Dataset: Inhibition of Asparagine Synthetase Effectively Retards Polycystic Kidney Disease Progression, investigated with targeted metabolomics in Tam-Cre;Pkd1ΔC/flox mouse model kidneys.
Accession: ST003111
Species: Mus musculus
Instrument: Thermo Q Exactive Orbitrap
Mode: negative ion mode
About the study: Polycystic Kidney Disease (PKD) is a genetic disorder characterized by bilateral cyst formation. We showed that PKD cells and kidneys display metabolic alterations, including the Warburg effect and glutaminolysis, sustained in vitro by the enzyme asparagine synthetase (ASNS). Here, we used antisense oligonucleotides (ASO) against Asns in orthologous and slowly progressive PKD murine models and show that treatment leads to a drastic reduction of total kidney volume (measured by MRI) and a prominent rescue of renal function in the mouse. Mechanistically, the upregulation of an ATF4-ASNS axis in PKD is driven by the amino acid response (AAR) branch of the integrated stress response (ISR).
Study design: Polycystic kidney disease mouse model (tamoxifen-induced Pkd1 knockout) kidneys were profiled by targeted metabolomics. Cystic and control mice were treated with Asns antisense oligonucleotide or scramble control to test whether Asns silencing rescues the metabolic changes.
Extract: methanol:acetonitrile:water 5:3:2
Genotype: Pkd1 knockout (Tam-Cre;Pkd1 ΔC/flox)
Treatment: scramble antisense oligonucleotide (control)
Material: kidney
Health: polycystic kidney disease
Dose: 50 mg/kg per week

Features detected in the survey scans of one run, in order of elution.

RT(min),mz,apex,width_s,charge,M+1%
2.85,771.517,4.6e5,5,1,38
2.85,365.247,3.6e5,2,1,20
2.85,765.507,3.1e5,7,-,-
2.85,259.119,1.2e5,10,-,-
2.85,450.297,1.1e5,5,-,-
2.85,844.563,8.9e4,4,-,-
2.85,864.577,8.7e4,9,-,-
2.85,160.038,7.7e4,8,-,-
2.85,141.017,3.2e5,5,-,-
2.85,433.333,1.1e5,2,-,-
2.85,98.025,1.0e5,13,-,-
2.85,271.119,7.0e4,13,-,-
2.85,100.926,6.7e4,12,-,-
2.86,99.926,4.3e5,11,-,-
2.86,87.009,3.4e5,42,-,-
2.86,126.936,9.4e4,4,-,-
2.86,876.504,8.6e4,4,-,-
2.86,790.537,8.1e4,2,-,-
2.86,301.129,6.8e4,7,-,-
2.86,403.325,4.3e5,7,1,36
2.86,609.528,3.2e5,2,1,38
2.86,715.610,2.3e5,2,1,62
2.86,337.205,2.3e5,2,-,-
2.86,547.422,1.0e5,3,-,-
2.86,394.297,1.0e5,3,-,-
2.86,287.223,8.1e4,2,-,-
2.86,135.971,7.2e4,2,-,-
2.87,157.051,1.5e5,8,-,-
2.87,234.976,7.3e4,10,-,-
2.87,222.121,7.2e4,9,-,-
2.87,417.304,7.1e4,2,-,-
2.87,306.201,6.9e4,3,-,-
2.87,97.328,1.9e5,5,-,-
2.87,635.544,1.4e5,2,-,-
2.87,259.082,1.1e5,8,-,-
2.87,389.342,7.0e4,2,-,-
2.87,351.186,7.0e4,1,-,-
2.87,212.002,6.7e4,10,-,-
2.88,377.299,4.4e5,14,-,-
2.88,836.537,4.4e5,6,1,25
